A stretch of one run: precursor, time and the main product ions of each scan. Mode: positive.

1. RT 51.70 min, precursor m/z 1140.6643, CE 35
#m/e	abundance
1011.5925	4
1054.6013	2
1081.5928	40
1082.5752	100
1083.5190	3
1112.6143	2
1121.5466	13
1122.5643	42

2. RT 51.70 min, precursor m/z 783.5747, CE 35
#m/e	abundance
334.7984	20
339.2614	10
344.1688	7
352.2924	5
425.2720	33
449.5154	14
472.1705	23
502.2693	100
503.4713	72
509.0989	13
520.2761	29
521.2943	29
527.1815	5
553.7666	63
599.7516	7
600.3732	8
611.9976	15
624.3054	26
642.6432	72
654.7033	31
655.4135	4
670.4144	21
671.5829	15
673.3983	30
693.3738	7
709.0325	15
723.4830	57
727.6755	3
738.2030	9
755.5524	20
756.4429	8
758.6113	10
759.7642	16
762.4127	6
763.2291	7

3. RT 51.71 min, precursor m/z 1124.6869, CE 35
#m/e	abundance
864.6017	2
994.5718	2
995.6770	9
1038.6266	4
1065.5828	28
1066.5828	100
1067.5940	3
1096.7019	3
1105.7565	8
1106.6438	22

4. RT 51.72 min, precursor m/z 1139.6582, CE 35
#m/e	abundance
1010.4749	4
1053.5248	2
1081.5668	100
1082.6207	3
1111.6453	2
1121.5618	41

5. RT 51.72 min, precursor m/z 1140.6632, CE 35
#m/e	abundance
1010.7417	3
1011.6021	4
1054.5854	3
1081.5466	27
1082.5732	100
1083.6077	3
1112.6238	2
1121.7384	10
1122.6012	39

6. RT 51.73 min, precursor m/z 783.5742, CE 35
#m/e	abundance
333.4086	5
348.3161	20
404.2715	10
424.0281	20
428.1326	15
469.2668	10
502.2320	86
503.3281	97
504.3342	20
510.2852	24
520.3524	100
521.6055	24
527.3310	34
528.2822	14
553.5143	60
554.6448	47
561.5135	19
563.6137	6
598.8931	10
600.6409	39
612.5308	9
625.4203	16
626.5071	22
645.6102	19
664.0128	64
683.2081	20
691.7982	7
723.7311	31
724.4285	20
727.3810	14
730.7618	20
741.7645	37
751.8748	21
755.3737	7
763.5285	13
767.2825	26

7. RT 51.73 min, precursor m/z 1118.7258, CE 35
#m/e	abundance
397.2012	16
423.3910	23
447.8771	14
496.2661	23
498.8035	23
776.2244	100
838.4497	17
962.6268	34
972.3684	19
1018.0649	17
1059.9783	21
1087.8641	57
1091.4299	61

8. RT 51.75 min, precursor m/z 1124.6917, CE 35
#m/e	abundance
864.5107	3
995.5610	7
1038.6064	4
1065.6884	29
1066.5890	100
1067.5652	5
1096.6108	4
1105.8477	6
1106.6715	22

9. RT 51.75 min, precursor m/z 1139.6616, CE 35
#m/e	abundance
1010.5922	4
1053.6639	2
1081.5354	100
1082.6414	3
1111.5602	3
1121.5481	40

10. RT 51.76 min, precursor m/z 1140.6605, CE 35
#m/e	abundance
1010.4972	2
1011.5884	4
1054.6199	3
1081.6294	34
1082.5684	100
1112.7267	4
1121.6875	10
1122.6285	39

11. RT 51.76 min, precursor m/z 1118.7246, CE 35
#m/e	abundance
487.4484	38
503.8512	13
696.7395	13
784.7590	100
795.4133	35
798.4495	56
838.5532	77
839.9694	23
890.2339	95
953.3494	57
959.7472	71
982.4600	41
990.3025	100
1005.9451	73
1012.5264	78
1038.5035	47
1092.0590	20

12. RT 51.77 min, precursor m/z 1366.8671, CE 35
#m/e	abundance
1116.7744	100

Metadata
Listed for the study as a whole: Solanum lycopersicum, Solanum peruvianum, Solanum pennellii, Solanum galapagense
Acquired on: LTQ-FT (Thermo Fisher Scientific)
This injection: tissue: fruit; organism: Solanum peruvianum; cultivar: LA3858
Study: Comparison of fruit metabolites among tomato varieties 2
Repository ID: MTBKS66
